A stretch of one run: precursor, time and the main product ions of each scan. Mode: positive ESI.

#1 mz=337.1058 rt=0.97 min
strong (>30%): 337.1033 291.0745
medium (5-30%): 221.0729 177.0455 100.1135
weak (<5%): 292.0816 265.0989 265.0075 247.0877 233.0733 226.8501 207.0567 195.0551 122.0462 87.0447

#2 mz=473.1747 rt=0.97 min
strong (>30%): 473.1747 394.2200 393.2091
medium (5-30%): 455.1699 452.8052 375.2014
weak (<5%): 456.1782

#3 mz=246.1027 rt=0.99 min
strong (>30%): 246.1027 124.0870
weak (<5%): 224.9286 84.9609

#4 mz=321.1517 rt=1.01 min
strong (>30%): 321.1515 303.1409 277.0954
medium (5-30%): 304.1445 251.0798 233.0693 207.0538 189.0430 163.0276

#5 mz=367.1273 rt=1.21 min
strong (>30%): 321.1216
medium (5-30%): 322.1246 277.0954 251.0802 233.0695 207.0534 163.0294
weak (<5%): 321.0873 278.1036

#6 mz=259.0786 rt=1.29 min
strong (>30%): 236.9877 187.0574
medium (5-30%): 255.0020 243.0874 237.9119 236.9518 234.9758 188.0637
weak (<5%): 217.9621 194.9454 149.0247

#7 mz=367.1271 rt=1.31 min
strong (>30%): 321.1216
medium (5-30%): 322.1251 277.0956 251.0797 233.0694 207.0540 189.0429 163.0274
weak (<5%): 278.0988

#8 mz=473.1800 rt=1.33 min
strong (>30%): 473.1772 393.2090
medium (5-30%): 455.1656 394.2137 375.2036
weak (<5%): 456.1758

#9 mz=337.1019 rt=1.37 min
strong (>30%): 97.1024 89.0608

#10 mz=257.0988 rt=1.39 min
strong (>30%): 257.0989
medium (5-30%): 234.9512 196.0942 140.0681
weak (<5%): 252.9219 239.1518 235.9542 228.9160 217.9613 200.9198 197.0985 194.9453 187.0598 141.0715 133.0871 122.0589 95.0864 89.0601 84.9605

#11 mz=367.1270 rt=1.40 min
strong (>30%): 321.1216
medium (5-30%): 322.1250 277.0954 251.0799 233.0695 207.0539 163.0275
weak (<5%): 278.0989 189.0433

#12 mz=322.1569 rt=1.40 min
strong (>30%): 304.1444 303.1410
medium (5-30%): 322.1565 305.1463
weak (<5%): 303.1082 303.0933

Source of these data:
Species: Homo sapiens
MS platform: Q Exactive
Preparation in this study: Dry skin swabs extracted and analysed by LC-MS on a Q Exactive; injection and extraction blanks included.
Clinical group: pre rupture
Material: skin swab, left hip (dry swab)
Time: 4 days since placement
Data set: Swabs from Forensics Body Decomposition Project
